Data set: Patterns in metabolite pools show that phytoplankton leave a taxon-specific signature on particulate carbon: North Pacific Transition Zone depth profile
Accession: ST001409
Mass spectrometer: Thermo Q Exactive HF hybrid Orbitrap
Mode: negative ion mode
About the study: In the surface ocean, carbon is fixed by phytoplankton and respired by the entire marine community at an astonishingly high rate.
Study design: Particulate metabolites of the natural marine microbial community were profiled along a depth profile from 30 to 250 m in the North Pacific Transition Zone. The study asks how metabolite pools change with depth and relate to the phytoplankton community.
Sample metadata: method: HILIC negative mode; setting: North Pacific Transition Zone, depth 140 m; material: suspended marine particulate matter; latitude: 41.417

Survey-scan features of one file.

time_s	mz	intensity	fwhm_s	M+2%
974	83.024	1.1e6	5	-
974	132.056	8.4e5	4	-
974	145.051	6.8e5	13	-
974	91.029	6.4e5	4	-
974	148.051	4.7e5	10	-
975	60.983	1.0e6	25	-
976	60.967	8.9e5	5	-
980	106.040	4.0e6	5	-
980	107.035	1.3e6	5	-
980	83.024	1.2e6	5	-
980	109.040	1.1e6	5	-
980	61.002	5.3e5	5	-
980	92.024	4.8e5	9	-
980	68.013	4.8e5	7	-
984	114.935	7.7e5	11	-
985	61.017	8.2e5	7	-
986	107.035	1.2e6	5	-
988	60.982	5.5e5	7	-
996	76.990	1.7e6	83	-
996	61.018	4.7e5	5	-
998	106.040	3.5e6	4	-
998	107.035	1.1e6	4	-
998	109.040	1.1e6	5	-
998	83.024	9.7e5	5	-
998	92.024	4.7e5	5	-
1000	134.981	1.1e6	82	-
1000	114.935	7.9e5	15	-
1003	60.983	1.1e6	16	-
1003	60.870	7.2e5	14	-
1007	107.035	9.1e5	8	-
1007	132.056	6.1e5	11	-
1012	60.870	6.1e5	13	-
1013	90.970	1.5e6	100	-
1013	136.939	1.5e6	6	-
1013	116.928	1.2e6	56	-
1014	148.961	4.6e5	94	-
1021	76.990	1.6e6	29	-
1021	60.967	1.2e6	7	-
1021	61.017	1.1e6	4	-
1024	60.870	6.4e5	6	-
1025	123.901	1.3e6	135	-
1030	60.967	1.0e6	7	-
1032	60.983	1.0e6	14	-
1035	60.870	6.5e5	12	-
1037	61.017	9.4e5	11	-
1040	106.040	3.2e6	6	-
1040	107.035	1.5e6	4	-
1040	132.056	8.4e5	4	-
1042	114.935	8.4e5	52	-
1042	135.944	7.9e5	58	-
1044	60.008	2.5e6	51	-
1046	60.967	1.3e6	5	-
1050	80.964	9.8e5	53	-
1051	90.970	1.8e6	33	-
1052	76.990	1.7e6	38	-
1054	132.056	6.9e5	5	-
1055	125.899	5.5e5	98	-
1056	107.035	9.2e5	9	-
1060	98.966	4.8e6	10	-
1063	60.983	9.8e5	12	-
1064	116.928	2.6e6	14	-
1064	60.967	1.2e6	23	-
1064	83.024	1.0e6	5	-
1064	92.024	5.0e5	5	-
1065	106.040	3.0e6	8	-
1065	107.035	1.2e6	6	-
1068	136.939	2.0e6	63	-
1071	96.959	6.8e6	19	-
1073	114.935	8.2e5	23	-
1073	132.056	6.1e5	14	-
1074	98.966	4.8e6	26	-
1074	60.982	1.0e6	5	-
1074	61.001	7.0e5	9	-
1076	61.017	5.6e5	9	-
1078	60.870	6.2e5	10	-
1080	107.035	1.2e6	8	-
1083	61.017	9.3e5	6	-
1084	60.967	1.3e6	5	-
1090	60.983	9.8e5	8	-
1092	90.970	1.9e6	101	-
1092	76.990	1.7e6	40	-
1096	96.959	5.4e6	18	-
1096	134.981	1.2e6	95	-
1098	98.966	4.2e6	9	-
1101	114.935	7.6e5	16	-
1102	107.035	1.0e6	13	-
1102	145.051	5.3e5	4	-
1105	61.018	6.3e5	8	-
1107	60.967	1.2e6	11	-
1108	96.959	5.4e6	4	-
1108	61.001	8.9e5	8	-
1109	60.967	1.2e6	9	-
1112	98.966	3.8e6	14	-
1113	61.017	9.7e5	9	-
1114	107.035	1.1e6	4	-
1114	76.990	1.7e6	26	-
1120	98.966	3.0e6	53	-
1121	96.959	4.6e6	5	-
1121	61.001	1.1e6	30	-
1122	60.870	5.1e5	12	-
